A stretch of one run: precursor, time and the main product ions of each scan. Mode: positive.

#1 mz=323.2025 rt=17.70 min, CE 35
[119.0828, 4%]
[136.0838, 100%]
[144.0638, 5%]
[159.0534, 17%]
[162.0441, 83%]
[165.0459, 24%]
[180.1463, 8%]
[182.0499, 54%]
[208.0944, 78%]
[218.1638, 31%]
[222.1177, 4%]
[236.0739, 85%]
[257.2036, 19%]
[264.1385, 29%]
[277.2188, 18%]

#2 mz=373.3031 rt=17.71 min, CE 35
[244.1866, 6%]
[314.2339, 100%]
[350.8336, 8%]
[363.8169, 10%]

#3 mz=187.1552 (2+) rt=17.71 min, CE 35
[58.0009, 13%]
[59.0156, 18%]
[144.1247, 9%]
[146.0379, 99%]
[216.1623, 5%]
[272.1996, 100%]
[273.2331, 23%]
[286.2059, 8%]
[314.3125, 5%]

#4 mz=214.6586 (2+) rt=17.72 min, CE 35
[72.0906, 15%]
[142.2274, 7%]
[146.0385, 10%]
[148.2721, 24%]
[205.7507, 100%]
[224.2069, 7%]
[341.1913, 5%]
[357.2430, 53%]
[358.3179, 10%]
[369.3163, 11%]

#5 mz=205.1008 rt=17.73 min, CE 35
[188.0597, 100%]
[189.0543, 9%]

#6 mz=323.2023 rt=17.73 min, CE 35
[136.0621, 93%]
[144.1768, 5%]
[159.1562, 9%]
[162.1436, 74%]
[165.1009, 24%]
[180.1445, 8%]
[182.1439, 60%]
[208.0322, 90%]
[218.1582, 30%]
[222.2478, 4%]
[236.1528, 100%]
[257.1567, 14%]
[264.1938, 22%]
[277.2935, 11%]
[305.2668, 4%]
[313.8795, 6%]

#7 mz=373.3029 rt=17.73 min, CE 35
[244.2473, 6%]
[314.2495, 100%]

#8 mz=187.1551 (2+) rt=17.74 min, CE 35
[57.9652, 13%]
[58.9993, 16%]
[144.0414, 11%]
[146.0755, 100%]
[216.1293, 4%]
[272.1955, 85%]
[273.2954, 20%]
[286.2819, 9%]
[314.2810, 6%]

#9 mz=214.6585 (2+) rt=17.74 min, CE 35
[72.0432, 16%]
[142.1184, 7%]
[146.0370, 14%]
[148.1615, 22%]
[205.6644, 100%]
[206.3261, 6%]
[224.1342, 10%]
[341.2644, 5%]
[357.2316, 57%]
[358.3317, 14%]
[369.2016, 9%]

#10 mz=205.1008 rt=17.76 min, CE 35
[188.1178, 100%]
[189.1129, 6%]

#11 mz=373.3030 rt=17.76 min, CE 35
[244.1671, 6%]
[286.2321, 4%]
[314.2443, 100%]
[350.8035, 5%]
[363.7890, 9%]

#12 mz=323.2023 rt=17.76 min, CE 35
[136.1273, 82%]
[144.1281, 5%]
[159.0873, 13%]
[162.0588, 68%]
[165.0453, 21%]
[180.0570, 6%]
[182.0896, 53%]
[208.0579, 83%]
[218.1877, 35%]
[236.0978, 100%]
[257.2518, 19%]
[264.0705, 40%]
[277.1693, 14%]
[305.3316, 8%]

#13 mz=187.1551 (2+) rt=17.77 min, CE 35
[57.9927, 14%]
[59.0333, 16%]
[144.1895, 10%]
[146.0150, 100%]
[272.2126, 82%]
[273.1869, 17%]
[286.2631, 10%]
[314.3035, 5%]

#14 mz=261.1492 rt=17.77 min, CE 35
[86.0585, 22%]
[132.0962, 100%]
[198.1719, 5%]
[243.1716, 13%]
[244.2262, 30%]

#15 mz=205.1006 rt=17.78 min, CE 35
[188.0948, 100%]
[189.1111, 7%]

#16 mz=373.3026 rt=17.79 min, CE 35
[244.2328, 7%]
[314.2264, 100%]
[350.8128, 5%]
[363.8134, 12%]

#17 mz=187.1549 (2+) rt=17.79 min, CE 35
[57.9942, 14%]
[58.9946, 15%]
[144.1239, 12%]
[146.0291, 100%]
[170.0270, 5%]
[272.2364, 88%]
[273.2843, 16%]
[286.2546, 12%]
[314.3139, 7%]

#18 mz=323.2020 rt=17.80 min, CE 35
[136.0432, 99%]
[140.0176, 6%]
[144.0467, 7%]
[159.1451, 14%]
[162.1599, 89%]
[165.0183, 26%]
[180.1064, 13%]
[182.0670, 56%]
[200.0095, 5%]
[208.0436, 84%]
[218.1673, 35%]
[236.1212, 100%]
[257.2800, 46%]
[264.1129, 72%]
[277.1868, 21%]
[305.1429, 19%]
[314.0865, 9%]

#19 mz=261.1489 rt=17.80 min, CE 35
[86.0631, 26%]
[132.0899, 100%]
[198.1064, 6%]
[243.0753, 11%]
[244.1791, 31%]

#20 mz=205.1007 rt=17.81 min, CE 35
[188.0706, 100%]
[189.1535, 8%]

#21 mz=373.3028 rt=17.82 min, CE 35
[302.3005, 5%]
[314.2704, 100%]
[350.8605, 10%]
[363.6773, 24%]
[364.2883, 8%]

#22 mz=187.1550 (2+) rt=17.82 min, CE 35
[58.0486, 14%]
[58.9812, 16%]
[144.1118, 10%]
[146.1077, 100%]
[272.1948, 86%]
[273.2160, 16%]
[286.2119, 12%]
[314.3283, 6%]

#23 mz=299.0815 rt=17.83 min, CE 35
[163.0530, 100%]
[281.0928, 7%]

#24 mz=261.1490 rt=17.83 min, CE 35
[86.0976, 25%]
[132.0993, 100%]
[198.0993, 5%]
[243.1654, 10%]
[244.1579, 31%]

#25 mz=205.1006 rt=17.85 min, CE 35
[188.0917, 100%]
[189.0479, 6%]

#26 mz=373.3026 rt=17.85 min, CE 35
[244.2158, 9%]
[286.2902, 4%]
[302.3510, 9%]
[311.3443, 4%]
[314.2494, 100%]
[350.8311, 23%]
[363.7856, 51%]

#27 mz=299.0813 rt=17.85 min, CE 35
[163.0778, 100%]
[281.0146, 9%]

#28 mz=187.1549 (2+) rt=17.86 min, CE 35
[58.0562, 15%]
[59.0986, 15%]
[144.1502, 13%]
[146.0495, 100%]
[170.1875, 4%]
[216.3071, 6%]
[272.2419, 90%]
[273.2117, 15%]
[286.2318, 12%]
[314.2698, 7%]

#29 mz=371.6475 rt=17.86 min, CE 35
[273.1830, 8%]
[302.1651, 13%]
[311.1377, 13%]
[340.7251, 8%]
[348.7608, 6%]
[349.7094, 50%]
[362.6605, 100%]

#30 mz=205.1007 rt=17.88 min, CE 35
[188.0511, 100%]
[189.1019, 9%]

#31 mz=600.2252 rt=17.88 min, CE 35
[424.2583, 14%]
[468.1500, 100%]
[556.1993, 8%]

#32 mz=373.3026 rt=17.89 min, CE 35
[244.2433, 10%]
[274.2767, 5%]
[286.3295, 4%]
[311.3674, 6%]
[314.2444, 100%]
[341.8168, 4%]
[351.2914, 9%]
[364.2789, 12%]

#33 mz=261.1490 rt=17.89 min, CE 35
[86.0916, 28%]
[132.0801, 100%]
[198.0585, 6%]
[243.0822, 10%]
[244.1554, 31%]

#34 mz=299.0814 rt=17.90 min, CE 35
[163.1005, 100%]
[281.0503, 7%]

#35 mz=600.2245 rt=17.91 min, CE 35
[424.1782, 14%]
[468.1403, 100%]
[469.2667, 19%]
[556.1577, 9%]

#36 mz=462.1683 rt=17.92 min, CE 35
[147.0326, 100%]
[443.3164, 4%]
[444.2173, 18%]

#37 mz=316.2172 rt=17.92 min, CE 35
[159.1011, 5%]
[176.1535, 12%]
[216.1447, 100%]

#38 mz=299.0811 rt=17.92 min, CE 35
[163.0457, 100%]
[281.0317, 6%]

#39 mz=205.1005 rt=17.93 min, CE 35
[188.0741, 100%]

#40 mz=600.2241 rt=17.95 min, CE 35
[424.1652, 15%]
[468.1467, 100%]
[469.1769, 22%]
[556.1711, 9%]

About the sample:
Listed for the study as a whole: Physcomitrium patens, blank sample
MS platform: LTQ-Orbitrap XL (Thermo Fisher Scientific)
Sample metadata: tissue: gametophore; strain: Gransden; organism: Physcomitrium patens; treatment: 34S treatment
Data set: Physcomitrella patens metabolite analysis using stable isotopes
